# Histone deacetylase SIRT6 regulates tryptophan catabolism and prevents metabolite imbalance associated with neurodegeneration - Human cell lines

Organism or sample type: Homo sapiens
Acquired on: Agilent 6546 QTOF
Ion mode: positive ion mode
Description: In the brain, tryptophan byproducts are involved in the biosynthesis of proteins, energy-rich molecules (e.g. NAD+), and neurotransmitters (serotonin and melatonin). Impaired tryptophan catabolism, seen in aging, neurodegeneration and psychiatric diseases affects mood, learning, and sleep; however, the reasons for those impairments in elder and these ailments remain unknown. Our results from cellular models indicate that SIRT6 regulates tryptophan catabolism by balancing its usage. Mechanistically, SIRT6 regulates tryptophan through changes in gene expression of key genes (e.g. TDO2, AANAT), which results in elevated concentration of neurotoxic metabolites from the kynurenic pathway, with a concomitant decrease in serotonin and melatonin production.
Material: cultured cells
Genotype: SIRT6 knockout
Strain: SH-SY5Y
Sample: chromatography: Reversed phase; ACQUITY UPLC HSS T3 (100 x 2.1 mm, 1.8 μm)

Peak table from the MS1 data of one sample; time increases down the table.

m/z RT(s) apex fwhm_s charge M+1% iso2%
471.281 486 4.0e4 5 - - -
128.107 486 2.1e4 14 - - -
952.297 487 2.5e4 14 - - -
318.181 488 5.6e4 5 - - -
209.078 488 5.2e4 5 - - -
186.113 489 1.5e5 5 - - -
837.995 489 9.3e4 19 1 21 -
805.804 489 9.2e4 16 1 18 -
805.765 489 9.0e4 16 1 21 -
872.828 489 8.2e4 25 1 34 -
837.956 489 8.2e4 15 1 31 -
872.954 489 7.8e4 16 1 26 -
872.912 489 7.8e4 21 1 32 -
838.035 489 7.8e4 25 1 28 -
910.734 489 7.5e4 15 1 32 23
775.997 489 7.5e4 14 - - -
910.821 489 7.4e4 14 1 36 -
872.871 489 7.4e4 19 1 32 -
838.076 489 7.4e4 21 1 21 -
775.960 489 7.3e4 15 - - -
776.034 489 7.2e4 20 - - -
776.071 489 7.2e4 15 - - -
837.916 489 7.0e4 26 1 38 -
838.116 489 7.0e4 18 - - -
872.787 489 7.0e4 11 1 40 -
805.727 489 7.0e4 21 - - -
805.919 489 6.6e4 15 - - -
910.690 489 6.4e4 15 1 32 23
775.923 489 6.0e4 15 1 29 -
910.864 489 5.9e4 20 - - -
910.907 489 5.7e4 15 1 38 -
838.156 489 5.6e4 21 - - -
837.876 489 5.5e4 16 1 51 -
748.354 489 5.4e4 18 - - -
748.283 489 5.3e4 16 - - -
872.746 489 5.2e4 26 3 91 -
805.958 489 5.1e4 28 - - -
805.996 489 5.1e4 16 - - -
748.390 489 5.0e4 15 - - -
952.130 489 5.0e4 19 1 39 -
910.951 489 4.9e4 16 1 35 -
748.318 489 4.9e4 26 - - -
158.118 489 4.8e4 9 - - -
991.811 489 4.8e4 10 - - -
952.267 489 4.8e4 16 - - -
837.835 489 4.7e4 13 1 64 -
952.040 489 4.6e4 16 - - -
748.248 489 4.6e4 19 - - -
872.703 489 4.0e4 26 3 128 -
748.211 489 3.9e4 25 - - -
806.035 489 3.8e4 16 2 53 -
722.550 489 3.8e4 16 - - -
910.603 489 3.8e4 20 1 60 -
748.462 489 3.7e4 14 - - -
952.311 489 3.6e4 15 - - -
997.324 489 3.1e4 18 - - -
873.746 489 3.1e4 18 1 53 -
837.796 489 3.1e4 23 1 78 -
776.219 489 3.0e4 19 - - -
722.618 489 3.0e4 16 - - -
838.234 489 3.0e4 28 - - -
872.661 489 2.9e4 28 3 220 -
722.516 489 2.8e4 20 - - -
997.279 489 2.7e4 18 3 123 -
838.275 489 2.7e4 19 - - -
933.586 489 2.6e4 14 - - -
748.533 489 2.5e4 14 - - -
872.619 489 2.4e4 13 2 156 -
997.232 489 2.3e4 19 3 151 -
775.812 489 2.2e4 14 3 206 -
997.706 489 2.0e4 20 - - -
838.754 489 2.0e4 43 - - -
997.183 489 2.0e4 16 3 172 -
934.826 489 2.0e4 5 - - -
873.203 489 1.9e4 28 2 113 -
776.734 489 1.8e4 21 - - -
934.705 489 1.8e4 10 - - -
806.495 489 1.8e4 18 - - -
991.627 491 1.4e5 9 1 64 12
990.938 491 1.3e5 9 1 25 35
932.767 491 1.2e5 9 - - -
933.297 491 1.2e5 10 1 30 -
991.689 491 1.0e5 9 1 83 14
881.225 491 1.0e5 9 - - -
881.169 491 9.9e4 9 - - -
881.114 491 8.9e4 9 - - -
933.356 491 8.6e4 9 1 45 -
932.707 491 8.4e4 9 - - -
992.563 491 8.2e4 9 - - -
805.881 491 8.2e4 15 - - -
991.751 491 7.9e4 9 1 90 24
805.843 491 7.6e4 20 - - -
313.154 491 7.5e4 4 - - -
910.777 491 7.2e4 20 1 35 -
429.233 491 7.2e4 5 - - -
933.413 491 7.0e4 9 1 62 -
990.875 491 6.9e4 9 1 59 78
992.812 491 6.7e4 9 - - -
881.448 491 6.5e4 9 - - -
992.500 491 6.2e4 10 1 26 -
881.059 491 6.1e4 10 3 129 -
952.222 491 5.9e4 13 - - -
952.177 491 5.7e4 19 1 38 -
805.688 491 5.5e4 26 1 43 -
776.108 491 5.5e4 19 - - -
881.502 491 5.0e4 9 - - -
952.084 491 5.0e4 18 1 43 -
451.216 491 4.9e4 6 - - -
805.650 491 4.8e4 14 1 48 -
910.647 491 4.7e4 16 - - -
933.472 491 4.7e4 10 1 76 -
748.426 491 4.7e4 13 - - -
838.196 491 4.3e4 20 - - -
932.647 491 4.2e4 8 1 51 61
910.994 491 4.2e4 44 - - -
997.422 491 4.1e4 14 - - -
881.002 491 4.1e4 9 3 217 -
881.558 491 3.9e4 9 - - -
951.994 491 3.8e4 15 1 37 -
748.497 491 3.7e4 18 - - -
952.357 491 3.7e4 16 - - -
934.530 491 3.6e4 10 - - -
933.530 491 3.5e4 10 - - -
881.614 491 3.3e4 9 - - -
993.125 491 3.2e4 8 1 73 -
880.946 491 3.1e4 8 - - -
951.948 491 3.1e4 23 2 64 -
775.848 491 3.0e4 16 3 147 -
993.063 491 3.0e4 11 1 77 -
990.812 491 2.9e4 9 - - -
722.584 491 2.8e4 26 - - -
934.588 491 2.7e4 11 - - -
805.612 491 2.7e4 20 2 77 -
993.187 491 2.7e4 10 1 76 -
834.950 491 2.5e4 8 - - -
911.082 491 2.4e4 14 - - -
951.903 491 2.4e4 11 - - -
835.003 491 2.3e4 11 - - -
834.845 491 2.3e4 8 - - -
932.589 491 2.2e4 9 - - -
834.898 491 2.2e4 9 - - -
776.256 491 2.1e4 41 - - -
990.496 491 2.1e4 8 - - -
835.057 491 2.1e4 5 - - -
997.752 491 2.0e4 8 - - -
805.573 491 2.0e4 16 2 142 -
776.848 491 2.0e4 19 - - -
834.793 491 2.0e4 6 - - -
932.291 491 1.9e4 5 - - -
998.614 491 1.8e4 14 - - -
294.113 492 1.3e5 5 - - -
881.281 492 9.6e4 9 - - -
775.886 492 4.9e4 15 1 35 -
997.470 492 4.4e4 14 1 32 -
997.374 492 3.7e4 25 1 40 -
993.000 492 3.7e4 10 1 64 -
911.039 492 2.9e4 15 - - -
263.086 492 2.9e4 14 - - -
748.176 492 2.5e4 26 - - -
997.660 492 2.5e4 11 - - -
873.161 492 2.3e4 18 - - -
722.652 492 2.3e4 25 - - -
838.316 492 2.1e4 18 - - -
310.087 492 2.0e4 10 - - -
722.721 492 2.0e4 20 - - -
722.447 492 2.0e4 16 - - -
910.560 493 2.4e4 26 1 56 -
248.087 494 5.2e4 9 - - -
835.407 494 4.8e4 6 3 114 -
242.079 494 4.3e4 9 - - -
842.734 494 2.7e4 8 3 183 -
850.396 494 2.6e4 5 - - -
806.728 496 3.6e4 15 - - -
291.101 496 2.3e4 5 - - -
481.175 497 5.0e4 5 - - -
169.058 497 1.9e4 177 - - -
157.086 500 3.3e4 5 - - -
318.181 500 2.8e4 5 - - -
896.362 500 1.9e4 8 - - -
664.171 501 1.5e5 5 1 32 -
483.154 501 1.4e5 5 - - -
275.074 501 8.1e4 5 - - -
253.092 501 5.3e4 5 - - -
686.153 501 5.1e4 5 - - -
374.170 501 2.2e4 9 - - -
368.127 502 4.3e4 5 - - -
394.197 502 2.9e4 14 - - -
440.204 502 2.3e4 6 - - -
194.081 503 6.4e4 5 - - -
82.945 503 2.4e4 150 - - -
204.105 505 6.2e4 4 - - -
116.107 505 6.2e4 5 - - -
649.319 505 5.8e4 5 - - -
273.167 506 1.5e5 10 1 15 -
156.042 506 4.0e4 66 - - -
251.185 506 3.4e4 9 - - -
199.094 506 2.4e4 5 - - -
789.867 507 5.0e4 5 2 92 -
481.175 507 3.7e4 5 - - -
800.858 507 3.4e4 5 2 80 -
